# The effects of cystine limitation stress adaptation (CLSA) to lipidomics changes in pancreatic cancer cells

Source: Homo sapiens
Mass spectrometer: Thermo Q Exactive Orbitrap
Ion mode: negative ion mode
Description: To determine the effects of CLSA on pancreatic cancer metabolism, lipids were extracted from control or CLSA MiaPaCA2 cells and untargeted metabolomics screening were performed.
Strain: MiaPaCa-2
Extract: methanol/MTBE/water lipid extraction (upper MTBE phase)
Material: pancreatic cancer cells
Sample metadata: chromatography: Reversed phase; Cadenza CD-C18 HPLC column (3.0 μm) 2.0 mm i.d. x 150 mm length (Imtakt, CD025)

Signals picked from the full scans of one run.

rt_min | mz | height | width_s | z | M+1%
32.37 | 944.819 | 1.2e5 | 23 | - | -
32.37 | 250.965 | 9.4e4 | 25 | - | -
32.37 | 160.977 | 8.1e4 | 15 | - | -
32.37 | 190.015 | 7.4e4 | 7 | - | -
32.37 | 319.002 | 7.0e4 | 25 | - | -
32.40 | 622.893 | 1.6e5 | 8 | - | -
32.40 | 552.857 | 8.5e4 | 18 | - | -
32.40 | 621.865 | 7.4e4 | 10 | - | -
32.40 | 473.005 | 5.0e4 | 12 | - | -
32.44 | 688.837 | 9.2e4 | 11 | - | -
32.46 | 484.871 | 5.2e4 | 25 | - | -
32.50 | 249.978 | 4.6e5 | 23 | - | -
32.50 | 299.919 | 2.1e5 | 13 | - | -
32.50 | 371.901 | 1.5e5 | 15 | - | -
32.50 | 303.914 | 1.3e5 | 8 | - | -
32.50 | 367.907 | 1.1e5 | 21 | - | -
32.50 | 233.931 | 9.9e4 | 17 | - | -
32.50 | 219.103 | 7.4e4 | 18 | - | -
32.50 | 507.876 | 6.4e4 | 20 | - | -
32.53 | 334.920 | 5.2e4 | 29 | - | -
32.70 | 207.932 | 7.6e4 | 13 | - | -
32.70 | 357.119 | 5.0e4 | 14 | - | -
32.70 | 365.146 | 4.8e4 | 20 | - | -
32.70 | 225.000 | 4.7e4 | 15 | - | -
32.73 | 293.006 | 5.0e4 | 15 | - | -
32.76 | 321.018 | 5.6e4 | 31 | - | -
32.76 | 237.062 | 5.0e4 | 7 | - | -
